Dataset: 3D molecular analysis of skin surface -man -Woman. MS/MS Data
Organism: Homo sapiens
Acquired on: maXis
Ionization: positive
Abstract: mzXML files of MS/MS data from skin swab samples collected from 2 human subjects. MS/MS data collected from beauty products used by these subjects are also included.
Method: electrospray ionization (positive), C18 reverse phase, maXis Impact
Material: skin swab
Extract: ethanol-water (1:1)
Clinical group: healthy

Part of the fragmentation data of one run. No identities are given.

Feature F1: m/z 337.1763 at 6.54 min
peak_mz | 142.9411 | 167.0644 | 194.0924 | 199.0340 | 295.2271 | 320.1912 | 322.2244 | 335.1782 | 335.2365 | 335.2834
rel_int | 733 | 584 | 850 | 517 | 700 | 700 | 834 | 617 | 784 | 1000

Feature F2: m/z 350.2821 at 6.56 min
peak_mz | 93.9835 | 143.0053 | 221.0281 | 222.1183 | 224.1757 | 231.1938 | 289.1544 | 293.1957 | 310.2268 | 321.1997
rel_int | 709 | 800 | 781 | 909 | 781 | 1000 | 781 | 836 | 964 | 763

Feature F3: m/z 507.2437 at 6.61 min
peak_mz | 149.1023 | 177.1124 | 202.9700 | 205.2048 | 254.1361 | 259.1193 | 277.1620 | 278.1769 | 384.2039 | 505.3210
rel_int | 810 | 658 | 620 | 646 | 620 | 633 | 683 | 671 | 1000 | 924

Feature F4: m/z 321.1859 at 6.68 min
peak_mz | 102.0767 | 109.1088 | 148.0761 | 247.1696 | 261.1868 | 266.2643 | 281.1258 | 283.1651 | 319.0952 | 319.2238
rel_int | 379 | 289 | 231 | 195 | 179 | 326 | 184 | 179 | 295 | 1000

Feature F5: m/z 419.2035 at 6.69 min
peak_mz | 109.0733 | 173.1512 | 243.1652 | 257.1114 | 297.1657 | 312.1368 | 329.0300 | 330.9389 | 347.2023 | 377.1794
rel_int | 1000 | 790 | 790 | 775 | 904 | 920 | 904 | 823 | 823 | 790

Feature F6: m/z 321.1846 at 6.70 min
peak_mz | 189.8431 | 221.0903 | 281.1258 | 285.1075 | 285.2420 | 286.2950 | 297.1932 | 319.1023 | 319.2247 | 321.1889
rel_int | 297 | 297 | 391 | 312 | 275 | 297 | 486 | 275 | 1000 | 290

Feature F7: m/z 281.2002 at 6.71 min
peak_mz | 97.1019 | 127.1557 | 129.0886 | 135.1134 | 143.1077 | 160.1356 | 167.1519 | 222.1332 | 239.1350 | 279.0873
rel_int | 868 | 853 | 779 | 868 | 706 | 691 | 1000 | 750 | 824 | 750

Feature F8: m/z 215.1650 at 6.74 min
peak_mz | 83.9284 | 97.1039 | 103.0797 | 117.0971 | 131.0043 | 142.0741 | 163.1596 | 195.0698 | 195.1755 | 198.0415
rel_int | 814 | 780 | 763 | 865 | 780 | 933 | 949 | 1000 | 848 | 746

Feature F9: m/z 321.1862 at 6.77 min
peak_mz | 116.9041 | 131.0886 | 159.1193 | 160.1433 | 175.1107 | 227.1988 | 279.1342 | 305.2505 | 319.0920 | 319.2182
rel_int | 873 | 982 | 964 | 891 | 709 | 1000 | 746 | 782 | 873 | 746

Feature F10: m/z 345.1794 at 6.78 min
peak_mz | 127.0751 | 199.1430 | 230.8614 | 263.2349 | 264.2549 | 265.1292 | 309.2779 | 309.2862 | 327.2844 | 343.1242
rel_int | 662 | 809 | 882 | 662 | 706 | 706 | 662 | 1000 | 676 | 824

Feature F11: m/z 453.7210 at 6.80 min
peak_mz | 103.0382 | 108.0968 | 199.0650 | 351.7006 | 369.6570 | 397.2891 | 398.2140 | 442.8026 | 451.2652 | 451.3611
rel_int | 733 | 817 | 767 | 767 | 717 | 733 | 833 | 867 | 750 | 1000

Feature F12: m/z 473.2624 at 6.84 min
peak_mz | 187.1109 | 221.1349 | 256.1328 | 259.1689 | 348.2231 | 383.1791 | 426.3033 | 459.2825 | 465.0715 | 471.3004
rel_int | 568 | 670 | 693 | 1000 | 602 | 579 | 522 | 716 | 557 | 557

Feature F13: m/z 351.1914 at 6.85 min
peak_mz | 105.0724 | 240.0409 | 271.1189 | 293.2112 | 304.2479 | 305.2172 | 317.1962 | 348.2083 | 349.1788 | 349.2433
rel_int | 250 | 198 | 231 | 226 | 269 | 217 | 217 | 217 | 1000 | 203

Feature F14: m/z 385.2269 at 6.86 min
peak_mz | 128.9666 | 157.2026 | 210.0603 | 234.0901 | 338.3555 | 343.1868 | 345.1478 | 345.2177 | 367.2846 | 376.7045
rel_int | 792 | 905 | 962 | 887 | 924 | 887 | 811 | 811 | 830 | 1000

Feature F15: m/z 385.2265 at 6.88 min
peak_mz | 140.9990 | 219.2122 | 241.8758 | 318.1751 | 344.6666 | 365.2161 | 367.2919 | 373.1587 | 383.1776 | 383.2295
rel_int | 1000 | 746 | 854 | 764 | 964 | 764 | 891 | 764 | 982 | 782

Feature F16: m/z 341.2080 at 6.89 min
peak_mz | 114.0277 | 135.1203 | 165.0614 | 199.1210 | 209.1179 | 222.9794 | 248.8622 | 263.2268 | 273.1017 | 305.2503
rel_int | 962 | 755 | 868 | 717 | 736 | 793 | 811 | 755 | 1000 | 887

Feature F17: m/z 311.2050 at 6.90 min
peak_mz | 109.1089 | 135.0486 | 161.0991 | 162.1390 | 170.1241 | 179.1605 | 200.0995 | 228.2437 | 237.2276 | 309.2057
rel_int | 345 | 254 | 254 | 260 | 282 | 350 | 277 | 294 | 260 | 1000

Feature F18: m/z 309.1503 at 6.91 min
peak_mz | 132.0998 | 153.0997 | 183.8338 | 195.0362 | 201.1566 | 230.0271 | 268.2001 | 270.2803 | 278.0010 | 306.8571
rel_int | 764 | 1000 | 691 | 709 | 564 | 818 | 836 | 491 | 1000 | 872

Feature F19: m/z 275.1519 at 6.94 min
peak_mz | 160.1357 | 205.9613 | 215.0743 | 219.0975 | 220.1564 | 230.1271 | 238.9906 | 256.1137 | 257.2617 | 273.0964
rel_int | 404 | 393 | 404 | 340 | 330 | 649 | 351 | 404 | 436 | 1000

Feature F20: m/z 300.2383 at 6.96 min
peak_mz | 95.0924 | 109.1056 | 123.1151 | 151.1483 | 169.1650 | 217.1985 | 221.2295 | 225.1454 | 264.2289 | 282.2791
rel_int | 694 | 718 | 588 | 1000 | 483 | 753 | 483 | 671 | 659 | 588

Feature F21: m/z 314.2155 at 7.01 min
peak_mz | 111.1160 | 141.0914 | 181.1241 | 239.2361 | 240.2416 | 241.1154 | 252.1701 | 295.2573 | 308.7604 | 312.2583
rel_int | 1000 | 699 | 767 | 658 | 959 | 781 | 794 | 726 | 671 | 630

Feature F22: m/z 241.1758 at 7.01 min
peak_mz | 101.0639 | 109.1049 | 115.0770 | 121.1045 | 123.1274 | 149.1365 | 153.1311 | 205.1946 | 206.1980 | 223.2057
rel_int | 554 | 524 | 548 | 783 | 428 | 458 | 392 | 1000 | 512 | 759

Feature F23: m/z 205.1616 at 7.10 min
peak_mz | 111.1201 | 123.1196 | 128.9915 | 203.1574
rel_int | 379 | 1000 | 759 | 379

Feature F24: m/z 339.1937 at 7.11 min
peak_mz | 109.1089 | 154.0568 | 169.9788 | 201.0213 | 203.8701 | 205.8782 | 223.2115 | 297.1762 | 301.1219 | 337.1046
rel_int | 945 | 908 | 741 | 723 | 797 | 1000 | 945 | 760 | 778 | 797

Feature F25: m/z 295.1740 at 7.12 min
peak_mz | 160.1357 | 161.1397 | 199.0257 | 223.2085 | 251.2069 | 257.2361 | 264.1545 | 279.1707 | 293.2097 | 293.2496
rel_int | 1000 | 852 | 417 | 472 | 389 | 417 | 519 | 407 | 426 | 981

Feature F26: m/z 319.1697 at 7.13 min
peak_mz | 126.9696 | 133.1037 | 162.0986 | 251.1817 | 277.1624 | 279.1607 | 279.2272 | 317.0864 | 317.1332 | 317.2026
rel_int | 719 | 632 | 719 | 772 | 666 | 719 | 702 | 1000 | 789 | 895

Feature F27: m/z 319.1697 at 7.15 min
peak_mz | 143.0958 | 188.1358 | 221.0874 | 238.0805 | 247.1571 | 257.0221 | 257.1178 | 279.1505 | 317.1131 | 317.2037
rel_int | 528 | 481 | 415 | 425 | 670 | 528 | 434 | 434 | 406 | 1000

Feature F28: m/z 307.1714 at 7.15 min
peak_mz | 131.0041 | 153.1022 | 161.1370 | 251.2446 | 279.1704 | 289.2594 | 301.1417 | 305.1057 | 305.1585 | 305.2461
rel_int | 800 | 873 | 782 | 1000 | 746 | 982 | 691 | 946 | 891 | 854

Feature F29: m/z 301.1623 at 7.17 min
peak_mz | 162.9153 | 167.1466 | 175.0155 | 182.1510 | 188.0919 | 189.1224 | 214.1671 | 237.2457 | 263.2039 | 290.2246
rel_int | 730 | 762 | 635 | 1000 | 746 | 714 | 698 | 793 | 730 | 842

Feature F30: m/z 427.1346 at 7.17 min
peak_mz | 109.1067 | 168.1025 | 202.0608 | 285.1812 | 316.1473 | 317.0752 | 324.3210 | 341.1723 | 379.2188 | 394.8564
rel_int | 721 | 750 | 691 | 853 | 721 | 780 | 809 | 706 | 691 | 1000

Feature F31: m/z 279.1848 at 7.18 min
peak_mz | 109.1212 | 141.1265 | 177.1732 | 191.1614 | 195.1466 | 205.1591 | 209.0428 | 228.1563 | 261.2251 | 262.2265
rel_int | 382 | 382 | 480 | 390 | 398 | 406 | 390 | 463 | 1000 | 488

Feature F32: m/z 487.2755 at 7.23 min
peak_mz | 130.0718 | 208.1433 | 239.2273 | 285.1814 | 293.1821 | 321.3246 | 350.1641 | 355.2700 | 468.3947 | 478.2279
rel_int | 875 | 583 | 653 | 639 | 569 | 694 | 1000 | 611 | 764 | 597

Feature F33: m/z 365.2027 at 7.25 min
peak_mz | 149.1532 | 162.1971 | 165.0382 | 243.7736 | 304.1501 | 317.1885 | 325.8748 | 333.1908 | 343.1787 | 363.1550
rel_int | 671 | 582 | 557 | 582 | 557 | 620 | 582 | 608 | 785 | 1000

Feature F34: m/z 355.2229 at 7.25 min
peak_mz | 121.1048 | 127.1242 | 208.1460 | 263.2401 | 267.1623 | 299.2792 | 331.3092 | 338.3429 | 353.2899 | 353.3394
rel_int | 408 | 408 | 400 | 1000 | 560 | 544 | 456 | 384 | 448 | 400

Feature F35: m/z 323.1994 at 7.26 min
peak_mz | 160.1355 | 161.1015 | 177.9955 | 187.1597 | 263.1866 | 266.8848 | 267.2654 | 269.1526 | 277.7919 | 279.1636
rel_int | 800 | 982 | 1000 | 800 | 945 | 800 | 963 | 1000 | 945 | 855

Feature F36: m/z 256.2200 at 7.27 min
peak_mz | 103.8700 | 114.0977 | 187.0535 | 205.9639 | 209.1149 | 214.1672 | 219.2150 | 223.0536 | 225.8624 | 248.0714
rel_int | 855 | 673 | 655 | 964 | 1000 | 636 | 800 | 873 | 800 | 709

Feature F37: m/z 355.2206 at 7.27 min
peak_mz | 82.9266 | 135.1318 | 193.0871 | 245.2325 | 263.2414 | 267.1776 | 326.2739 | 331.3118 | 338.3443 | 339.3453
rel_int | 188 | 192 | 175 | 195 | 270 | 212 | 236 | 188 | 1000 | 411

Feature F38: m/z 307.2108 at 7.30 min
peak_mz | 111.1201 | 123.1218 | 135.0834 | 174.1428 | 203.1036 | 208.2182 | 229.1228 | 272.8849 | 287.1715 | 305.1597
rel_int | 464 | 474 | 557 | 485 | 474 | 402 | 526 | 516 | 557 | 1000

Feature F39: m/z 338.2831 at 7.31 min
peak_mz | 107.0893 | 109.1047 | 193.1259 | 210.8830 | 223.2352 | 263.2753 | 303.3148 | 304.3172 | 321.3150 | 336.2956
rel_int | 325 | 293 | 280 | 357 | 287 | 293 | 618 | 611 | 1000 | 541

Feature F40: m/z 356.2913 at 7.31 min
peak_mz | 171.1432 | 320.7221 | 321.3141 | 322.3128 | 337.2686 | 338.3410 | 339.3448 | 341.3493 | 354.2706 | 354.3179
rel_int | 80 | 97 | 225 | 84 | 80 | 1000 | 321 | 80 | 112 | 196

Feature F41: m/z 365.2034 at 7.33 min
peak_mz | 138.0581 | 178.9528 | 188.0949 | 273.1840 | 281.1793 | 335.1341 | 349.3269 | 363.1619 | 363.2104 | 363.2837
rel_int | 647 | 708 | 693 | 631 | 693 | 662 | 647 | 1000 | 739 | 754

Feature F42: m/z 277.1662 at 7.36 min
peak_mz | 160.1356 | 163.1543 | 184.0471 | 236.1590 | 237.2215 | 244.1221 | 257.0668 | 259.2477 | 272.3257 | 275.1084
rel_int | 511 | 735 | 531 | 1000 | 796 | 898 | 960 | 776 | 817 | 694

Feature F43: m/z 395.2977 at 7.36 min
peak_mz | 107.0852 | 159.1298 | 168.1802 | 240.0963 | 261.0743 | 271.2466 | 286.0695 | 357.1897 | 393.2090 | 393.2667
rel_int | 824 | 677 | 941 | 662 | 691 | 677 | 735 | 647 | 1000 | 617

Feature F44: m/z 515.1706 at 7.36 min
peak_mz | 102.0707 | 142.9421 | 226.9917 | 300.2030 | 370.3345 | 393.4305 | 412.4337 | 512.3461 | 513.2661 | 513.3512
rel_int | 384 | 549 | 305 | 280 | 299 | 323 | 299 | 280 | 280 | 1000

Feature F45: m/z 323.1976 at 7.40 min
peak_mz | 131.9603 | 244.0785 | 245.1431 | 251.1594 | 265.2650 | 275.1452 | 281.2126 | 293.1788 | 311.2057 | 321.2407
rel_int | 196 | 216 | 261 | 206 | 276 | 151 | 216 | 211 | 261 | 1000

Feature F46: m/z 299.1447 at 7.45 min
peak_mz | 99.1224 | 121.1006 | 126.1348 | 133.1013 | 163.1492 | 217.1912 | 229.0382 | 253.2213 | 254.2218 | 271.2247
rel_int | 576 | 826 | 554 | 565 | 576 | 630 | 576 | 1000 | 576 | 956

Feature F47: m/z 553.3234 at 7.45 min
peak_mz | 236.2721 | 296.3634 | 299.1979 | 300.1998 | 301.2123 | 411.2421 | 539.4415 | 551.3649 | 551.4110 | 553.3216
rel_int | 96 | 112 | 1000 | 318 | 185 | 87 | 87 | 151 | 92 | 99

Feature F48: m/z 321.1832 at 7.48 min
peak_mz | 163.1138 | 163.1494 | 172.2177 | 179.1418 | 229.0836 | 232.1241 | 241.2018 | 277.2334 | 279.1640 | 300.6724
rel_int | 750 | 875 | 803 | 857 | 822 | 785 | 892 | 1000 | 892 | 750

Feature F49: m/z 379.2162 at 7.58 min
peak_mz | 95.0537 | 112.9951 | 167.0466 | 202.0895 | 250.0852 | 291.2229 | 299.1490 | 358.1800 | 377.2107 | 377.2532
rel_int | 500 | 555 | 500 | 468 | 555 | 522 | 565 | 1000 | 533 | 652

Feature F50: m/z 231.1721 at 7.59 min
peak_mz | 75.9814 | 105.0398 | 106.0744 | 109.1048 | 115.9657 | 121.8355 | 123.1244 | 135.1205 | 149.1368 | 161.1271
rel_int | 506 | 470 | 578 | 687 | 506 | 639 | 482 | 494 | 650 | 1000

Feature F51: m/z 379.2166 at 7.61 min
peak_mz | 204.0862 | 228.1448 | 251.0525 | 299.2214 | 337.2838 | 338.1817 | 339.1872 | 377.2301 | 377.2604 | 377.2817
rel_int | 511 | 458 | 479 | 575 | 458 | 606 | 458 | 458 | 1000 | 873

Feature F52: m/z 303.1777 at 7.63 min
peak_mz | 138.1097 | 160.9150 | 213.1175 | 236.1807 | 237.1176 | 287.2324 | 287.2628 | 301.0523 | 301.1320
rel_int | 750 | 197 | 804 | 661 | 661 | 589 | 1000 | 715 | 697

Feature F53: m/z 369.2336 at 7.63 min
peak_mz | 133.1038 | 186.0807 | 225.1516 | 235.1328 | 307.1816 | 307.2758 | 313.1614 | 315.7377 | 352.3655 | 367.2842
rel_int | 585 | 695 | 634 | 524 | 524 | 646 | 524 | 573 | 573 | 1000

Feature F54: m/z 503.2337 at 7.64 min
peak_mz | 155.0392 | 249.1452 | 349.2752 | 381.2533 | 456.2254 | 457.2335 | 498.8015 | 500.2978 | 501.3747 | 501.3884
rel_int | 570 | 651 | 628 | 686 | 663 | 593 | 570 | 604 | 977 | 1000

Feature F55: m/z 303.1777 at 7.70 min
peak_mz | 183.1086 | 229.0321 | 230.0422 | 241.2169 | 287.1273 | 301.1311
rel_int | 571 | 643 | 821 | 1000 | 696 | 839

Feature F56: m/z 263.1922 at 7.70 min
peak_mz | 133.1105 | 163.1440 | 163.1898 | 205.0879 | 237.1447 | 241.1118 | 243.0906 | 245.2276 | 246.2358 | 261.1371
rel_int | 269 | 257 | 251 | 275 | 281 | 234 | 246 | 1000 | 251 | 707

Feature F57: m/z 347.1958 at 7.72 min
peak_mz | 176.9774 | 215.0478 | 234.0929 | 248.2314 | 267.1939 | 309.2286 | 325.1820 | 325.2072 | 329.8753 | 345.1459
rel_int | 762 | 778 | 667 | 1000 | 683 | 873 | 714 | 667 | 794 | 841

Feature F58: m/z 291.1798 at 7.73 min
peak_mz | 102.0928 | 107.0852 | 122.0661 | 146.1329 | 149.1509 | 160.1304 | 162.0680 | 191.0983 | 209.1927 | 289.1206
rel_int | 423 | 398 | 342 | 317 | 382 | 1000 | 366 | 415 | 358 | 447

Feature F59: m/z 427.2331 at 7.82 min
peak_mz | 95.0865 | 158.1146 | 175.1526 | 289.2187 | 317.2562 | 327.1410 | 392.3139 | 409.3232 | 411.3570 | 425.3500
rel_int | 1000 | 985 | 703 | 765 | 672 | 797 | 672 | 750 | 781 | 765

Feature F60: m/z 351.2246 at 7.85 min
peak_mz | 185.1583 | 298.9969 | 307.2611 | 312.7733 | 313.1606 | 313.2887 | 349.1892 | 349.2704 | 349.2750 | 351.2205
rel_int | 231 | 269 | 263 | 242 | 242 | 586 | 478 | 575 | 387 | 1000

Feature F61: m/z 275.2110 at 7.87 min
peak_mz | 103.0813 | 104.0831 | 121.1048 | 139.1122 | 217.1014 | 225.9431 | 239.2333 | 257.2472 | 258.2498 | 273.0850
rel_int | 127 | 90 | 98 | 108 | 86 | 76 | 127 | 1000 | 108 | 81

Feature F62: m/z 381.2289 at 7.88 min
peak_mz | 109.1067 | 195.1222 | 213.1228 | 279.2133 | 295.1891 | 313.8972 | 337.6743 | 359.2045 | 360.2463 | 379.2884
rel_int | 458 | 477 | 458 | 477 | 486 | 468 | 477 | 706 | 477 | 1000

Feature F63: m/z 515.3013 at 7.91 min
peak_mz | 95.0924 | 231.1484 | 239.2368 | 249.1448 | 257.2468 | 263.1654 | 477.3318 | 502.7601 | 513.3331 | 513.3802
rel_int | 352 | 359 | 600 | 345 | 1000 | 393 | 331 | 338 | 407 | 586

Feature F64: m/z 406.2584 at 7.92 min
peak_mz | 192.1507 | 194.9862 | 242.9045 | 310.3251 | 339.2124 | 342.4089 | 360.3378 | 361.3165 | 364.6951 | 386.2744
rel_int | 809 | 588 | 588 | 633 | 647 | 647 | 927 | 706 | 1000 | 765

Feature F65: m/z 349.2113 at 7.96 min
peak_mz | 149.0296 | 160.1357 | 179.1420 | 192.8109 | 219.0916 | 251.1407 | 307.2338 | 329.1855 | 347.0876 | 347.2507
rel_int | 400 | 480 | 480 | 520 | 400 | 380 | 420 | 370 | 460 | 1000

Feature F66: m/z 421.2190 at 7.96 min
peak_mz | 109.1027 | 243.0599 | 281.1294 | 296.9876 | 320.9362 | 321.0396 | 327.2205 | 399.3030 | 414.9357 | 419.2736
rel_int | 817 | 1000 | 767 | 800 | 884 | 700 | 700 | 717 | 733 | 717

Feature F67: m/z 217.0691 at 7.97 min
peak_mz | 130.9587 | 153.1738 | 174.0981 | 190.9857 | 215.1268
rel_int | 736 | 962 | 509 | 1000 | 736

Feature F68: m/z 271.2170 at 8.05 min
peak_mz | 95.0904 | 117.0978 | 126.9180 | 136.1193 | 177.1602 | 179.1818 | 187.1707 | 190.0104 | 201.1877 | 251.2419
rel_int | 562 | 472 | 517 | 427 | 461 | 494 | 1000 | 618 | 472 | 606

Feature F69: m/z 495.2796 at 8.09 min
peak_mz | 133.0899 | 226.9527 | 291.1207 | 295.2647 | 347.1726 | 381.2644 | 399.3424 | 421.2472 | 440.3222 | 493.3501
rel_int | 769 | 800 | 784 | 708 | 800 | 1000 | 815 | 800 | 708 | 723

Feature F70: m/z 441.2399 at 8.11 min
peak_mz | 107.0893 | 135.1180 | 158.1071 | 207.9539 | 218.2027 | 259.1615 | 345.9573 | 371.2043 | 381.2775 | 439.3513
rel_int | 882 | 662 | 706 | 1000 | 677 | 662 | 677 | 941 | 750 | 970

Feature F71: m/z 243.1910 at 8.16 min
peak_mz | 135.0024 | 203.0949 | 211.1229 | 212.1015 | 213.1375 | 215.1996 | 216.2110 | 225.1453 | 241.1707 | 243.1932
rel_int | 365 | 398 | 409 | 323 | 387 | 979 | 1000 | 516 | 839 | 387

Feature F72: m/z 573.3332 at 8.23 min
peak_mz | 118.9419 | 144.0782 | 207.1107 | 214.9104 | 253.1375 | 472.8198 | 504.9934 | 511.0988 | 553.6927 | 571.3738
rel_int | 851 | 796 | 944 | 1000 | 851 | 759 | 1000 | 815 | 981 | 1000

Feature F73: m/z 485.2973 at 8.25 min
peak_mz | 213.1201 | 215.1850 | 234.0046 | 302.9402 | 321.2319 | 436.2264 | 482.3818 | 483.3185 | 483.3895 | 485.3011
rel_int | 656 | 813 | 656 | 672 | 672 | 719 | 922 | 1000 | 735 | 719

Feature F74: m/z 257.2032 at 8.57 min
peak_mz | 103.0765 | 120.8555 | 187.1626 | 199.0930 | 211.2040 | 213.1434 | 229.2167 | 230.2203 | 247.2312 | 255.2321
rel_int | 145 | 131 | 107 | 151 | 82 | 115 | 1000 | 112 | 153 | 173

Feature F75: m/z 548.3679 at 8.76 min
peak_mz | 135.0080 | 168.1129 | 207.1021 | 230.2021 | 264.0085 | 298.3385 | 341.0841 | 545.3630 | 546.2808 | 546.4064
rel_int | 750 | 1000 | 688 | 735 | 938 | 829 | 735 | 891 | 813 | 672

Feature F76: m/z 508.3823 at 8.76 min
peak_mz | 135.1202 | 238.2554 | 262.2490 | 263.2394 | 267.2472 | 291.2664 | 298.2761 | 421.2365 | 443.3213 | 490.4637
rel_int | 588 | 518 | 439 | 421 | 526 | 491 | 1000 | 447 | 421 | 561

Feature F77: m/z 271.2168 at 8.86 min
peak_mz | 97.1018 | 110.8683 | 111.0801 | 135.0064 | 136.0026 | 137.0076 | 173.1511 | 200.0934 | 243.2322 | 258.0695
rel_int | 156 | 145 | 184 | 509 | 163 | 156 | 194 | 159 | 1000 | 198

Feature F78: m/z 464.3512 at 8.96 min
peak_mz | 255.2691 | 270.9748 | 313.3136 | 381.1405 | 404.8783 | 447.4035 | 448.3651 | 448.4043 | 449.4066 | 462.3330
rel_int | 766 | 481 | 449 | 297 | 291 | 1000 | 297 | 361 | 348 | 323

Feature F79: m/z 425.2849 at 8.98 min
peak_mz | 128.9508 | 183.1196 | 198.1282 | 245.1028 | 253.1886 | 315.1755 | 344.3529 | 352.2383 | 352.3578 | 385.1803
rel_int | 735 | 715 | 939 | 898 | 1000 | 775 | 715 | 919 | 939 | 715

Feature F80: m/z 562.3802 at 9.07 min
peak_mz | 135.0071 | 226.9558 | 245.1463 | 273.9873 | 475.3904 | 484.4068 | 543.0396 | 559.3564 | 559.3917 | 560.3861
rel_int | 440 | 440 | 491 | 543 | 483 | 491 | 466 | 457 | 638 | 1000

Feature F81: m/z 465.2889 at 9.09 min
peak_mz | 127.0415 | 219.0829 | 219.2095 | 267.9691 | 340.0124 | 372.1218 | 446.6642 | 463.1935 | 463.2365 | 463.2967
rel_int | 614 | 466 | 477 | 614 | 512 | 466 | 500 | 523 | 614 | 1000

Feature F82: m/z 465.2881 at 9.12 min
peak_mz | 135.0027 | 199.1046 | 238.2561 | 270.9823 | 311.2169 | 317.2253 | 341.9311 | 463.1802 | 463.2737 | 463.7618
rel_int | 636 | 585 | 767 | 1000 | 558 | 779 | 714 | 624 | 923 | 585

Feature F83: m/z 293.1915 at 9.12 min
peak_mz | 151.1119 | 158.9745 | 160.1352 | 160.1687 | 161.1348 | 195.1034 | 204.0864 | 207.0856 | 273.2184 | 291.1477
rel_int | 149 | 187 | 1000 | 69 | 115 | 130 | 172 | 191 | 229 | 156

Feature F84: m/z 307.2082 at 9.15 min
peak_mz | 135.0256 | 149.0976 | 158.9692 | 291.7868 | 300.9001 | 301.3180 | 304.3589 | 305.1618
rel_int | 98 | 169 | 224 | 175 | 246 | 71 | 66 | 1000

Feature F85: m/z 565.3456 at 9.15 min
peak_mz | 256.2538 | 283.1786 | 295.1797 | 400.7040 | 430.9091 | 456.8671 | 547.4400 | 562.4057 | 563.4366 | 565.3406
rel_int | 716 | 730 | 635 | 770 | 1000 | 676 | 676 | 649 | 757 | 973

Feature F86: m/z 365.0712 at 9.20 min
peak_mz | 144.8940 | 158.9698 | 195.1781 | 197.9881 | 226.9545 | 362.1873 | 362.6874 | 363.1841 | 363.2524 | 363.3207
rel_int | 569 | 468 | 456 | 443 | 1000 | 494 | 392 | 823 | 531 | 506

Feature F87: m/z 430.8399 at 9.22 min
peak_mz | 158.9694 | 192.1868 | 226.9555 | 257.1946 | 294.9346 | 362.9244 | 389.7758 | 411.3555 | 429.1764 | 429.3171
rel_int | 361 | 353 | 917 | 384 | 594 | 481 | 368 | 361 | 428 | 1000

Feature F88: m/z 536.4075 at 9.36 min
peak_mz | 226.9537 | 263.2363 | 279.8556 | 280.2637 | 303.1930 | 314.9968 | 326.2953 | 472.5733 | 518.4842 | 519.4985
rel_int | 841 | 659 | 534 | 591 | 580 | 1000 | 591 | 580 | 523 | 534

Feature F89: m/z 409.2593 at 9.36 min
peak_mz | 135.0056 | 136.0124 | 162.0527 | 241.2323 | 243.9322 | 270.9817 | 341.0658 | 356.9825 | 406.7660 | 407.2518
rel_int | 946 | 982 | 691 | 800 | 727 | 727 | 818 | 1000 | 1000 | 800

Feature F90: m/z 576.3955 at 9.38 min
peak_mz | 230.1203 | 247.0157 | 271.0001 | 317.8939 | 324.8907 | 517.1815 | 550.7502 | 573.4130 | 573.9415 | 574.3782
rel_int | 480 | 740 | 558 | 507 | 611 | 623 | 805 | 1000 | 585 | 533

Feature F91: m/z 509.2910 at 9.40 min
peak_mz | 135.0040 | 243.1248 | 251.1499 | 314.9915 | 315.1505 | 408.2568 | 437.7574 | 470.3481 | 490.4570 | 507.3421
rel_int | 505 | 411 | 411 | 383 | 533 | 383 | 393 | 393 | 402 | 1000

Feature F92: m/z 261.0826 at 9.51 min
peak_mz | 124.8325 | 135.0140 | 180.2063 | 187.0781 | 215.2552 | 218.9972 | 223.0211 | 259.0912 | 259.1259
rel_int | 628 | 814 | 1000 | 977 | 674 | 651 | 977 | 931 | 977

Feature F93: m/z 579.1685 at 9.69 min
peak_mz | 95.0924 | 135.0045 | 142.9447 | 159.1223 | 161.1346 | 164.9229 | 165.9151 | 166.9230 | 210.9251 | 270.9649
rel_int | 67 | 83 | 113 | 72 | 73 | 1000 | 70 | 179 | 162 | 81

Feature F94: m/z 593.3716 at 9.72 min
peak_mz | 109.1027 | 142.9406 | 144.9373 | 158.9692 | 164.9208 | 227.9252 | 510.2766 | 511.2845 | 512.2816 | 529.2966
rel_int | 131 | 258 | 118 | 116 | 188 | 122 | 162 | 1000 | 513 | 138

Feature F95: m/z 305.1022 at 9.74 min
peak_mz | 253.0934 | 262.0914 | 280.8355 | 302.9229 | 303.0980 | 303.1377 | 303.1862
rel_int | 398 | 296 | 407 | 185 | 1000 | 417 | 185

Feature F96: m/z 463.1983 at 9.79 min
peak_mz | 92.9869 | 223.0570 | 260.9556 | 328.9402 | 394.2367 | 395.0670 | 398.9135 | 460.3624 | 461.2468 | 461.2870
rel_int | 556 | 494 | 482 | 494 | 482 | 1000 | 482 | 469 | 543 | 852

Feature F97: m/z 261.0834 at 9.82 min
peak_mz | 145.9479 | 161.9415 | 219.1594 | 257.3127 | 258.9435 | 259.1119
rel_int | 534 | 756 | 911 | 1000 | 489 | 644

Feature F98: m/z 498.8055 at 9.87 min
peak_mz | 161.0254 | 184.8900 | 226.9507 | 294.9493 | 316.0513 | 362.9273 | 363.9226 | 430.9164 | 432.9103 | 497.2740
rel_int | 264 | 249 | 1000 | 313 | 239 | 831 | 239 | 249 | 308 | 383

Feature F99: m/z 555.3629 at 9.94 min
peak_mz | 135.0046 | 142.9427 | 213.0125 | 289.1713 | 479.3689 | 487.8159 | 512.8466 | 551.8075 | 552.3058 | 552.3740
rel_int | 419 | 1000 | 371 | 468 | 419 | 476 | 371 | 379 | 427 | 387

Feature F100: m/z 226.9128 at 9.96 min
peak_mz | 89.9452 | 101.0037 | 184.0874 | 185.1014 | 187.1242 | 197.1122 | 202.0353 | 204.0204 | 212.0288 | 212.1389
rel_int | 661 | 679 | 607 | 732 | 786 | 1000 | 804 | 804 | 643 | 946
